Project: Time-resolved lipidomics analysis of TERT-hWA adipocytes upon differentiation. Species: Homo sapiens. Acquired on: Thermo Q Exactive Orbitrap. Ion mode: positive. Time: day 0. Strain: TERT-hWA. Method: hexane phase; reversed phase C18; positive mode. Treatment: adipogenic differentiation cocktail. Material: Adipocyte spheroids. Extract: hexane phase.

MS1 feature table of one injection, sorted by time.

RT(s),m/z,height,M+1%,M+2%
295,788.6100,4.0e4,-,-
295,390.2490,3.5e4,-,-
295,276.2172,3.2e4,-,-
298,411.1723,4.8e4,-,-
298,744.5835,4.4e4,-,-
298,300.2536,4.0e4,-,-
298,292.2122,3.0e4,-,-
301,363.2530,1.8e5,23,-
301,356.2795,1.1e5,-,-
301,466.4109,4.0e4,-,-
301,495.8338,3.3e4,-,-
301,261.2216,2.6e4,-,-
303,406.3294,1.8e5,26,-
303,927.5028,6.3e4,72,-
303,479.3857,4.0e4,-,-
303,388.2550,3.4e4,-,-
303,280.2122,3.3e4,-,-
303,955.4972,2.9e4,-,-
306,431.3844,1.2e5,-,-
306,493.3505,8.1e4,-,-
306,488.3949,7.5e4,-,-
306,465.2985,6.2e4,-,-
306,406.3522,5.4e4,-,-
306,906.5735,4.0e4,-,-
306,376.2331,3.4e4,-,-
306,681.9969,3.2e4,-,-
306,499.9050,2.8e4,-,-
306,421.8886,2.6e4,-,-
309,366.2425,1.1e5,-,-
309,637.9704,3.9e4,-,-
309,911.5289,3.5e4,-,-
309,427.2456,3.1e4,-,-
312,615.4562,6.8e4,-,-
312,656.5311,3.9e4,-,-
312,703.5082,3.9e4,-,-
312,434.3254,3.2e4,-,-
312,317.8856,3.0e4,-,-
314,339.2874,1.3e5,-,-
314,355.2271,1.1e5,-,-
314,377.2690,7.1e4,-,-
314,365.2665,6.5e4,-,-
314,484.8011,6.0e4,-,-
314,444.3235,5.8e4,-,-
314,331.2239,3.4e4,-,-
314,412.4154,3.0e4,-,-
314,260.1494,2.9e4,-,-
317,399.2512,5.8e4,-,-
317,681.4947,4.3e4,-,-
317,399.2665,4.2e4,-,-
317,498.8282,3.8e4,-,-
317,299.1469,3.4e4,-,-
317,392.3147,2.8e4,-,-
320,656.2267,2.0e5,56,40
320,637.4687,6.7e4,-,-
320,659.4823,6.6e4,-,-
320,357.3002,5.8e4,-,-
320,379.2821,5.6e4,-,-
320,334.8371,4.6e4,-,-
320,343.2843,3.1e4,-,-
320,262.2532,3.1e4,-,-
320,298.3471,3.0e4,-,-
320,886.7675,2.7e4,-,-
322,568.4784,5.4e4,-,-
322,350.8224,5.2e4,-,-
322,276.1194,5.1e4,-,-
322,340.3941,4.6e4,-,-
322,615.9571,4.2e4,-,-
322,536.1664,4.1e4,-,-
322,268.1755,3.2e4,-,-
325,488.3743,8.2e4,-,-
325,468.8155,6.1e4,-,-
325,593.4426,6.0e4,72,-
325,350.2176,5.0e4,-,-
325,373.0696,3.9e4,-,-
325,740.7656,3.7e4,-,-
325,406.2440,3.4e4,-,-
328,310.3106,1.8e5,-,-
328,373.1397,5.5e4,-,-
328,527.4036,5.4e4,-,-
328,360.8507,5.3e4,-,-
328,554.7855,4.5e4,-,-
328,330.2639,3.1e4,-,-
328,742.7619,2.9e4,-,-
331,413.3040,1.9e5,-,-
331,328.3211,1.0e5,-,-
331,524.4522,5.2e4,-,-
331,620.7758,4.3e4,-,-
331,286.2742,3.3e4,-,-
331,688.7625,2.9e4,-,-
333,549.4166,8.1e4,-,-
336,436.3671,8.8e4,-,-
336,480.4261,8.7e4,-,-
336,571.4293,6.9e4,-,-
336,375.3471,4.9e4,-,-
336,393.3772,3.8e4,-,-
339,478.3531,9.2e4,-,-
339,473.3224,8.6e4,-,-
339,402.8249,6.7e4,-,-
339,798.5895,6.6e4,-,-
339,261.1487,6.5e4,-,-
